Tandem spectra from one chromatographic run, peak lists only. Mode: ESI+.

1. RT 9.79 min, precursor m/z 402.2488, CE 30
moz = { 325.3195,293.7812,88.1120,81.0350 };
rel = { 60,65,100,69 };

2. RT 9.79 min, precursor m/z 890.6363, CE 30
moz = { 184.0733 };
rel = { 100 };

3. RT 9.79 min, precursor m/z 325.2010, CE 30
moz = { 218.9815,194.7365,167.7053,79.6133,79.5844,62.4106,58.0807 };
rel = { 85,100,85,85,91,88,87 };

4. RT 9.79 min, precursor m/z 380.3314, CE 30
moz = { 380.3314,324.5470,303.5126,79.1439,75.6436,52.6441 };
rel = { 100,20,20,19,19,19 };

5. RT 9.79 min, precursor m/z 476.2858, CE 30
moz = { 386.9580,327.9496,295.2498,191.0094,133.8532,51.9897 };
rel = { 69,67,75,100,80,82 };

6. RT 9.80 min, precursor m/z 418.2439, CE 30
moz = { 125.4158,125.0305,69.1753,61.8376,55.8511 };
rel = { 91,85,100,94,91 };

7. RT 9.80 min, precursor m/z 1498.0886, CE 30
moz = { 1126.7354,943.2567,456.9494,423.7265,184.0733,175.8371 };
rel = { 4,4,4,4,100,4 };

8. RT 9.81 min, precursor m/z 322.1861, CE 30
moz = { 120.8061,115.0759,99.6589,67.4162 };
rel = { 94,82,100,96 };

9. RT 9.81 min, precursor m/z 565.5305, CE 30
moz = { 565.5303,249.8106,240.0770,185.1284,116.0707 };
rel = { 11,7,7,100,12 };

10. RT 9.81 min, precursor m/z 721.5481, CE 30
moz = { 187.0797,186.0775,185.0768,184.0731 };
rel = { 4,23,40,100 };

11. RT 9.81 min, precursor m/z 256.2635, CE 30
moz = { 256.2630,213.0407,202.8303,141.0513,110.9344 };
rel = { 100,19,20,20,22 };

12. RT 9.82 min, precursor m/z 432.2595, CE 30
moz = { 318.3651,262.0023,215.0626,163.8194,88.1117 };
rel = { 100,100,95,96,90 };

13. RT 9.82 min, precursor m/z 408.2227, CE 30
moz = { 352.2294,187.7105,175.5537,117.5022,95.0443,53.7444 };
rel = { 92,100,94,78,88,99 };

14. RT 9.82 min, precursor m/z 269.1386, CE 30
moz = { 176.0474,104.4692 };
rel = { 95,100 };

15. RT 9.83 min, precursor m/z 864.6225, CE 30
moz = { 806.5874,395.0181,219.5657,184.0733,132.3103 };
rel = { 6,6,5,100,5 };

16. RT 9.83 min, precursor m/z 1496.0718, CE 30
moz = { 783.5815,782.5751,636.6523,184.0732 };
rel = { 5,4,4,100 };

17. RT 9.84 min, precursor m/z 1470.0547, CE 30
moz = { 1236.6598,782.5652,260.1563,184.0731 };
rel = { 7,8,8,100 };

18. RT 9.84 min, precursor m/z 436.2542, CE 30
moz = { 345.8125,340.9554,306.8858,149.0239 };
rel = { 58,52,63,100 };

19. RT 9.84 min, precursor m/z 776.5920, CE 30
moz = { 310.9650,306.0849,266.0582,201.1629,184.0732,102.0683 };
rel = { 6,8,7,8,100,6 };

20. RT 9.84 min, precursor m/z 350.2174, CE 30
moz = { 162.0516,131.9161,56.6759,51.1485 };
rel = { 100,84,93,97 };

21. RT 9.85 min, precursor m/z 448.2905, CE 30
moz = { 377.1358,355.3295,240.8538,232.1293,130.1677,97.0646,88.1119 };
rel = { 74,77,65,66,95,69,100 };

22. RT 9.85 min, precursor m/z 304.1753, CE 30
moz = { 134.3749,68.0437 };
rel = { 87,100 };

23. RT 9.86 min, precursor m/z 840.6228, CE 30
moz = { 782.5648,184.0733 };
rel = { 6,100 };

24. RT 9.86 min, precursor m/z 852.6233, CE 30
moz = { 625.5108,624.5056,529.6411,408.9127,235.7766,229.7613,184.0731 };
rel = { 7,7,6,7,5,5,100 };

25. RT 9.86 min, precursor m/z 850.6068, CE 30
moz = { 624.4979,623.5031,339.2896,184.0733,170.0575,170.0423,97.1004 };
rel = { 8,100,37,15,34,6,5 };

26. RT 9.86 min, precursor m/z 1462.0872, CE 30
moz = { 718.5339,711.8673,193.8815,189.9592,184.0732 };
rel = { 4,5,5,4,100 };

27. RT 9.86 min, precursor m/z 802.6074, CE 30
moz = { 722.5952,184.0733,96.5718 };
rel = { 8,100,8 };

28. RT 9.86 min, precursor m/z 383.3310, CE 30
moz = { 383.3311,139.1116,136.7427,99.2165,66.0038,63.4119 };
rel = { 100,24,21,24,27,26 };

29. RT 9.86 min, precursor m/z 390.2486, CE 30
moz = { 237.6248,167.0341,149.0233,88.1117,74.4311,65.3514,50.5340 };
rel = { 13,14,100,16,14,13,13 };

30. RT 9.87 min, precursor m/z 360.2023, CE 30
moz = { 273.1766,215.1495,151.4370 };
rel = { 76,100,79 };

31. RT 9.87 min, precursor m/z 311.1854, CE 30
moz = { 188.3125,138.1568,137.5625,124.1514,114.9708,85.3677,61.2244 };
rel = { 85,99,86,94,98,88,100 };

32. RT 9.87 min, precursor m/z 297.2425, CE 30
moz = { 247.4485,203.4669,93.0539,71.5679,68.3602,65.1612,58.4348 };
rel = { 91,97,100,89,89,77,89 };

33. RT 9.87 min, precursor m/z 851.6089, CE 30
moz = { 624.5060,623.5035,418.0042,388.7632,340.2933,339.2896,203.9908,184.0737,170.0583 };
rel = { 100,41,12,12,30,29,12,55,48 };

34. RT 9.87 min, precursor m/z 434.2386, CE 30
moz = { 271.1556,242.0241,91.9231,60.9414,56.0476 };
rel = { 79,100,86,82,77 };

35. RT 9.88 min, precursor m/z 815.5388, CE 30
moz = { 815.5448,633.4865,597.6785,426.1139,192.0399,184.0733,146.9823,86.0961 };
rel = { 65,100,22,22,32,89,72,30 };

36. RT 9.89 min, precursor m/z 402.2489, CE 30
moz = { 388.4615,181.2289,174.1337,102.1278,88.1123,82.1083 };
rel = { 72,92,73,79,100,79 };

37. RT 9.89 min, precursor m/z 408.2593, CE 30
moz = { 97.0641,64.9979 };
rel = { 100,88 };

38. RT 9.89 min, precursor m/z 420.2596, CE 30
moz = { 270.8351,240.4406,51.0109 };
rel = { 81,100,82 };

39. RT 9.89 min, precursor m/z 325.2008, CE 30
moz = { 164.0046,123.0815,117.3782,110.2398,68.0422 };
rel = { 92,86,89,87,100 };

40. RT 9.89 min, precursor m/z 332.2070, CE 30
moz = { 231.0340,104.7428,59.3592,55.8947,55.0720 };
rel = { 88,99,75,82,100 };

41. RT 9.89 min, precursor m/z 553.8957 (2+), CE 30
moz = { 685.3951,568.9711,553.8931,485.2869,454.3446,453.8452,406.2971,406.0595,353.7934,353.1129,340.3219,284.1861,166.4813,123.1166,116.4339 };
rel = { 33,17,35,26,45,83,25,17,20,17,100,18,16,38,19 };

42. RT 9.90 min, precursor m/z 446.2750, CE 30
moz = { 357.8448,266.9088,146.1466,88.1116 };
rel = { 70,88,74,100 };

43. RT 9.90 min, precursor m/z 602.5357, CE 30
moz = { 267.4944,218.5438,205.3650,155.7982,137.5527,102.2816,97.1011,78.5580 };
rel = { 52,48,51,50,57,55,100,47 };

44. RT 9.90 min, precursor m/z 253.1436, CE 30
moz = { 151.7533,130.1824,129.1699,110.9095,87.6408,67.1918,50.6006 };
rel = { 85,80,77,90,87,96,100 };

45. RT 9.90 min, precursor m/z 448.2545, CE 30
moz = { 273.6712,212.9362,181.2872,88.1123,70.1205,59.7168,51.7980 };
rel = { 65,68,75,100,86,76,64 };

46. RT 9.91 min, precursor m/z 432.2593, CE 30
moz = { 115.0757,88.1118,80.1414 };
rel = { 94,100,89 };

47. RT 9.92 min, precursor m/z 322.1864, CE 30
moz = { 205.6569,129.8792,112.9301,54.5576 };
rel = { 93,100,92,95 };

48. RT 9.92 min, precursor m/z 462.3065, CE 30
moz = { 134.7511,103.8142,56.2742,53.4442 };
rel = { 92,100,90,95 };

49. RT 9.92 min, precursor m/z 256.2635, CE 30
moz = { 256.2624,113.1515,89.0935,80.1025 };
rel = { 100,23,19,21 };

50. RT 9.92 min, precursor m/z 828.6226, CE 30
moz = { 769.4774,646.4907,645.4852,623.5034,339.2896,184.0732,146.9817 };
rel = { 27,8,100,9,4,37,57 };

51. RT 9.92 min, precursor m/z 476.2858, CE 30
moz = { 460.6049,185.0778,135.4011,103.7482,80.7390,79.1497,60.5077 };
rel = { 79,73,82,100,96,81,87 };

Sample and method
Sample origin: Caenorhabditis elegans
MS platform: Thermo Orbitrap ID-X Tribrid
Medium: NGM plates with OP50, 51 mM NaCl
Material: whole worms (day 1 adults)
Genotype: wild type
Method: positive mode lipidomics, C18
Time: day 1 adult
Sample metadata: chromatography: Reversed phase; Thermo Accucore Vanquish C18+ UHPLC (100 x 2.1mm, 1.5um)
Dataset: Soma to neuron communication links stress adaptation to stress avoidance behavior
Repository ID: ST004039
